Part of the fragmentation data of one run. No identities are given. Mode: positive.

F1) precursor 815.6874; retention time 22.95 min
**≤ 5 %** 186.0431
**5–20 %** 185.0509, 796.7338, 797.7405
**> 20 %** 184.0633

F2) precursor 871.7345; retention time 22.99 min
**5–20 %** 103.9801, 129.8680, 141.8665, 148.1811, 167.8639, 305.1656, 316.7428, 329.0772, 336.7864, 393.4524, 454.7512, 520.3491, 534.1490, 635.7886, 668.2002, 773.8352
**> 20 %** 184.0733, 688.5354

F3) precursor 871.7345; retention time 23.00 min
**≤ 5 %** 813.7328, 824.7509, 837.7505, 854.6380
**5–20 %** 633.3393, 689.5234, 853.6242
**> 20 %** 688.5411, 812.4728

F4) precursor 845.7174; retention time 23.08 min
**5–20 %** 460.4408, 814.6956, 827.0009
**> 20 %** 184.0862, 530.2751, 606.4261, 607.4463, 630.7735, 635.3928, 661.1051, 662.5286, 786.6117, 809.8336, 816.0089, 816.7051, 827.8152, 836.3280, 837.2556

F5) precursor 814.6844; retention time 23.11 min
**≤ 5 %** 604.6451, 806.7958
**5–20 %** 186.0270, 796.7490
**> 20 %** 184.0596, 185.0331, 797.7525

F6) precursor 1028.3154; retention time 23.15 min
**≤ 5 %** 163.0603
**5–20 %** 207.0686, 223.0635, 239.0757, 311.0980
**> 20 %** 237.0791, 238.0798

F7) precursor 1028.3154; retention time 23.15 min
**≤ 5 %** 238.0357, 756.2431, 757.2059
**5–20 %** 237.0634
**> 20 %** 978.2344, 979.2338

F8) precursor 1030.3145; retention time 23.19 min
**≤ 5 %** 207.0687, 311.0984
**5–20 %** 163.0599, 223.0633, 240.0766
**> 20 %** 237.0791, 238.0796, 239.0757

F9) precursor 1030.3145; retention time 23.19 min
**≤ 5 %** 239.0540, 757.2292, 758.2110, 759.2726
**5–20 %** 237.0507, 238.0702, 978.9751
**> 20 %** 980.2538, 981.2504

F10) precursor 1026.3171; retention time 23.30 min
**≤ 5 %** 238.0125, 311.1879, 755.1874, 976.2216
**5–20 %** 237.0280, 756.2115
**> 20 %** 977.3734, 978.2557

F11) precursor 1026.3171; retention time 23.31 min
**≤ 5 %** 681.1595
**5–20 %** 237.0519, 755.0672, 976.6156
**> 20 %** 977.2521

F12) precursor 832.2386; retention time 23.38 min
**5–20 %** 147.0657, 184.0734, 207.0325, 225.0431, 239.0950, 266.9991, 285.0097, 326.9662, 359.0286, 400.9847, 429.0887
**> 20 %** 149.0449, 221.0844, 281.0512, 299.0618, 341.0179, 355.0702, 415.0369

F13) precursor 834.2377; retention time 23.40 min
**5–20 %** 415.0356
**> 20 %** 147.0655, 149.0447, 184.0733, 221.0842, 225.0426, 266.9989, 281.0509, 282.0515, 283.0482, 285.0094, 299.0611, 341.0174, 343.0156, 355.0699, 356.0703, 357.0674, 417.0350

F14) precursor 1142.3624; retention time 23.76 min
**5–20 %** 505.4678, 1088.8143
**> 20 %** 311.3287, 390.4075, 465.4175, 643.4247, 824.5562, 874.8481, 924.8040, 926.8657, 1059.9722, 1082.9622, 1124.1492

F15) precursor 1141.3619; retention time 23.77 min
**5–20 %** 494.2455, 534.2238, 820.8129, 976.5427, 1011.8573, 1087.6868, 1096.1493
**> 20 %** 400.3228, 707.5339, 793.6398, 874.6926, 903.7834, 904.6646, 959.5131, 1016.3740, 1122.5903, 1123.5732, 1124.2721

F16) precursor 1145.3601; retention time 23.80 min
**> 20 %** 591.4998, 633.5815, 658.8994, 823.7739, 892.5677, 926.7417, 984.0284, 1002.3481, 1012.8295, 1057.1897, 1085.8420, 1086.9348, 1087.8575, 1094.1743, 1095.0936, 1119.3650, 1126.9060, 1127.6379

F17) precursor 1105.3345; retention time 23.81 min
**≤ 5 %** 834.3052
**> 20 %** 1055.7080, 1056.3779, 1105.3472

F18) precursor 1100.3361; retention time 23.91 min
**≤ 5 %** 607.3273, 830.2265, 1074.7645, 1075.8730
**5–20 %** 1051.2812
**> 20 %** 1052.2579

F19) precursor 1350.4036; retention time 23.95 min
**> 20 %** 687.5984, 720.4218, 792.1433, 838.7056, 865.8782, 883.6742, 920.8521, 939.0138, 939.7242, 1163.2948, 1165.9803, 1261.0067, 1262.8291, 1293.9562, 1296.7760, 1301.7819, 1308.0973, 1333.0048

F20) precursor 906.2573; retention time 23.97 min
**5–20 %** 207.0324, 239.0950, 285.0095, 326.9661, 415.0365
**> 20 %** 147.0655, 149.0448, 184.0733, 221.0843, 225.0429, 266.9988, 281.0510, 299.0615, 341.0175, 355.0699, 359.0284, 400.9846, 429.0882

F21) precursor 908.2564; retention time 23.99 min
**> 20 %** 147.0655, 149.0448, 184.0733, 207.0321, 221.0842, 225.0428, 266.9988, 281.0510, 282.0515, 285.0098, 299.0615, 341.0175, 342.0180, 343.0152, 355.0699, 356.0700, 357.0674, 359.0284

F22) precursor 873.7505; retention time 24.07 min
**5–20 %** 104.1066, 153.1334, 185.0767, 186.0770, 536.3758, 599.4355, 628.8392, 633.3850, 634.3903, 655.6179, 674.5565, 690.5514, 778.6098, 814.5515, 855.6420
**> 20 %** 184.0731, 635.3883, 654.6157

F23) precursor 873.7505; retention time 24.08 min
**≤ 5 %** 184.1083, 600.5043, 633.5627
**5–20 %** 599.4625, 634.4674, 689.5992, 813.7200, 815.6031, 839.7452, 844.4153
**> 20 %** 635.3571, 690.5974, 814.5590, 837.6848, 838.6816, 854.9915, 855.6578, 856.6808

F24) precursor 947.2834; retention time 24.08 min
**≤ 5 %** 771.9445
**5–20 %** 243.8645, 309.0389, 510.1229, 524.0070, 552.8054, 635.8333, 650.3210, 674.1746, 709.3984, 739.5988, 827.5312, 889.6264, 928.5616, 944.6314
**> 20 %** 184.0731, 649.3173, 708.3915

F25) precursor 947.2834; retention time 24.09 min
**5–20 %** 633.4977, 649.4299, 837.8061, 856.3082, 872.8231, 873.6326, 888.6509, 889.5878, 897.6409, 911.7913, 912.7759, 930.7191
**> 20 %** 708.3862, 709.3498, 886.6596, 887.6733, 928.7904, 929.7687

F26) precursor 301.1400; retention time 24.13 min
**≤ 5 %** 219.2587
**5–20 %** 133.0039, 149.1909, 169.1732, 178.2059, 189.0396, 195.2485, 228.2859, 255.2456, 266.2706
**> 20 %** 171.1535, 240.2179, 241.1543, 245.0736, 265.1613, 282.0886, 283.1781

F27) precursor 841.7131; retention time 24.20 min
**≤ 5 %** 717.5739, 794.5131
**5–20 %** 780.6473, 782.6754, 812.4090
**> 20 %** 183.9844, 781.6239, 823.7049

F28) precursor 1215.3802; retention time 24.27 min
**5–20 %** 851.8611, 930.8767, 1177.9764
**> 20 %** 355.0855, 602.1516, 765.4999, 793.6273, 815.7240, 904.7630, 932.6194, 1127.1113, 1156.8763, 1158.1974, 1158.9644, 1166.8947, 1177.0386, 1197.8048

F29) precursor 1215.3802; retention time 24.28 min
**5–20 %** 576.3182, 1033.0980, 1045.5494, 1084.8553, 1130.7577, 1165.1290, 1180.6371
**> 20 %** 714.5657, 825.4090, 851.8602, 852.6375, 1013.2394, 1127.1333, 1176.8771, 1179.9835, 1196.9025, 1197.7330, 1213.7517

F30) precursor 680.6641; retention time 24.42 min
**5–20 %** 95.0847, 117.1250, 250.0401, 280.2638, 280.3006, 282.2787, 290.2816, 294.2787, 298.3120, 312.2906, 330.2974, 368.3860, 454.4040, 595.4500, 606.3803, 644.6400, 664.6687
**> 20 %** 662.6434

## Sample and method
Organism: Homo sapiens
Material: plasma
Extract: modified Folch chloroform/methanol
Method: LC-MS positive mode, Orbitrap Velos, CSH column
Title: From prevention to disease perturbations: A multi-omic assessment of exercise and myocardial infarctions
